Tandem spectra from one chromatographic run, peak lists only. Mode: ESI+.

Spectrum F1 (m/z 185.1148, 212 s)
MZ;abundance
85.0693;16
91.0568;11
93.0450;10
95.0545;11
104.0583;8
139.1064;9
140.1024;7
163.1166;18
169.0871;7
185.1145;100

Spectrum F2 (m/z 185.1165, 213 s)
MZ;abundance
85.0256;51
107.0913;58
123.1100;40
139.1089;69
156.1348;41
163.0989;86
163.1215;100
167.1060;73
167.1497;47
181.1241;48

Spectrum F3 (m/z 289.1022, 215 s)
MZ;abundance
100.0465;8
139.1478;10
169.0919;10
174.1337;9
231.0603;14
234.1521;9
256.9438;10
271.1411;11
273.1874;9
289.1025;100

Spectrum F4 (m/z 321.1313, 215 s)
MZ;abundance
93.0684;6
172.0979;6
198.1110;6
204.1401;6
245.1085;5
279.1536;5
303.2020;5
319.0919;7
319.2271;6
321.1309;100

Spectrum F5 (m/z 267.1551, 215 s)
MZ;abundance
99.0405;13
101.0530;13
110.0699;15
111.1086;17
122.0990;15
123.0465;22
149.0540;14
251.1105;15
265.1885;12
267.1546;100

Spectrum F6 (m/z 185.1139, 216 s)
MZ;abundance
85.0333;9
95.0851;6
97.0492;9
149.0775;6
163.0908;9
163.1186;9
167.1083;12
181.0050;5
181.0586;5
185.1152;100

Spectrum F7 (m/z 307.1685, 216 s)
MZ;abundance
105.0438;52
107.0486;100
127.1162;42
131.0499;63
159.0695;52
186.8105;45
213.1249;97
273.1748;59
289.1877;46
305.2239;50

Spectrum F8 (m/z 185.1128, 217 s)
MZ;abundance
95.0538;10
127.9577;10
149.1009;11
163.1124;21
166.1361;12
167.1085;10
169.1212;20
181.0952;14
185.1165;100

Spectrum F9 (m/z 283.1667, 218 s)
MZ;abundance
107.0491;23
179.0029;18
186.0883;20
205.0728;16
223.1310;15
263.2092;19
264.2139;19
265.1512;16
267.1463;18
281.2198;100

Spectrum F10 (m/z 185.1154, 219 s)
MZ;abundance
93.0705;10
115.0511;8
119.0727;11
142.0646;6
163.0905;7
163.1023;11
167.1211;8
169.0774;5
181.1272;10
185.1135;100

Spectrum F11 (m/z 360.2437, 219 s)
MZ;abundance
105.0230;16
138.1354;8
163.0739;100
164.0773;13
173.1227;9
174.1410;11
179.0715;7
246.1764;12
344.1647;8
358.2509;11

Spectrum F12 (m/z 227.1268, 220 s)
MZ;abundance
127.0751;4
149.0518;5
150.0704;6
163.1070;5
168.1722;5
181.1102;5
209.1105;7
210.1321;5
211.0822;11
227.1247;100

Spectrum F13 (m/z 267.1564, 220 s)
MZ;abundance
105.0381;11
123.1053;10
147.0595;9
215.0307;10
251.1261;12
251.1894;10
261.0580;14
265.1410;11
265.2642;11
267.1548;100

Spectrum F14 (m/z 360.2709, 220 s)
MZ;abundance
95.0498;8
163.0723;100
164.0748;13
173.0502;10
174.1493;23
180.0950;8
246.1040;8
246.1712;17
247.1667;10
360.2735;69

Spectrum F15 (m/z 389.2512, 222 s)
MZ;abundance
233.0720;11
290.1571;5
333.1716;5
337.1158;8
342.0768;6
351.1227;9
353.2346;5
387.1203;6
387.2040;11
389.2552;100

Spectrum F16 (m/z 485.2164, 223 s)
MZ;abundance
107.0864;5
144.0442;6
210.1155;8
233.0757;10
261.1137;9
294.0352;5
339.1637;7
466.2646;5
483.2781;7
485.2163;100

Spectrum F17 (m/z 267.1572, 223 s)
MZ;abundance
123.0798;11
124.0800;10
137.0110;10
147.0294;9
155.1044;9
170.0668;14
222.1420;9
227.1996;10
249.1369;13
267.1537;100

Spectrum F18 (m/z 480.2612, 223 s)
MZ;abundance
89.0618;69
107.0481;100
267.1444;80
269.1811;62
283.1691;66
284.1711;62
307.1111;74
322.1670;57
371.0051;60
478.2548;60

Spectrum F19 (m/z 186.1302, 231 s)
MZ;abundance
111.0767;17
125.0200;20
128.9527;15
141.0875;22
163.0901;11
163.1186;84
164.0994;25
167.0828;20
181.1236;20
186.1263;100

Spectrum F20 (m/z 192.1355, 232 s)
MZ;abundance
105.0735;25
119.0953;19
123.1020;19
133.0870;13
135.1134;47
175.1496;100
192.1327;92

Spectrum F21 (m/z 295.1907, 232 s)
MZ;abundance
171.0989;28
203.1458;28
209.1113;35
266.1326;30
276.1661;35
277.2172;84
278.2222;47
293.1454;50
293.1841;100
293.2128;34

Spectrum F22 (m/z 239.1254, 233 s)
MZ;abundance
93.0718;11
105.0327;9
123.0973;11
163.0694;53
164.0856;9
171.1017;9
177.1593;11
223.1441;9
223.1659;10
239.1230;100

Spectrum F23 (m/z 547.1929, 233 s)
MZ;abundance
233.0781;14
335.1852;3
337.0304;4
337.1043;100
338.1061;18
339.1069;2

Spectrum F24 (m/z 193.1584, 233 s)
MZ;abundance
95.0848;15
107.0814;17
123.0860;17
133.1004;20
135.1166;74
137.0575;13
147.1180;13
175.1445;100
176.1515;43
193.1561;66

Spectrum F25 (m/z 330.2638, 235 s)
MZ;abundance
105.0231;15
144.1329;29
149.0600;98
166.1170;16
184.1326;100
202.1160;16
202.1462;37
295.2315;36
315.1269;15
330.2597;93

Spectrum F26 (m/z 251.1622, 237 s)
MZ;abundance
163.1485;4
191.1318;4
215.0148;4
235.0018;3
235.0768;3
235.1271;3
235.1611;3
247.0644;6
251.1627;100

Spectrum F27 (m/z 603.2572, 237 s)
MZ;abundance
261.1091;18
262.1163;4
291.1564;2
365.0395;3
365.1346;100
366.1367;18

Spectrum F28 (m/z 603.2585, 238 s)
MZ;abundance
243.1031;4
259.1891;4
261.1086;14
262.1151;5
337.0473;4
337.0999;4
365.1363;100
366.0352;3
366.1364;23
367.1359;10

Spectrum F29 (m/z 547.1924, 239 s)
MZ;abundance
133.0880;2
233.0768;17
335.1854;2
337.1047;100
338.1050;20
339.1034;5
363.1961;3
545.2665;2
545.2969;2

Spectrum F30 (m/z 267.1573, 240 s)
MZ;abundance
101.0646;78
105.0244;80
139.1116;70
163.0736;100
191.0998;73
197.0797;71
203.0672;79
248.0801;73
251.2022;92
265.2640;85

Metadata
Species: Homo sapiens
MS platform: maXis
Method: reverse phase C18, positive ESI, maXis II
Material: skin swab
Extract: 80% methanol
Treatment: decomposition of donor body outdoors
Clinical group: deceased
Title: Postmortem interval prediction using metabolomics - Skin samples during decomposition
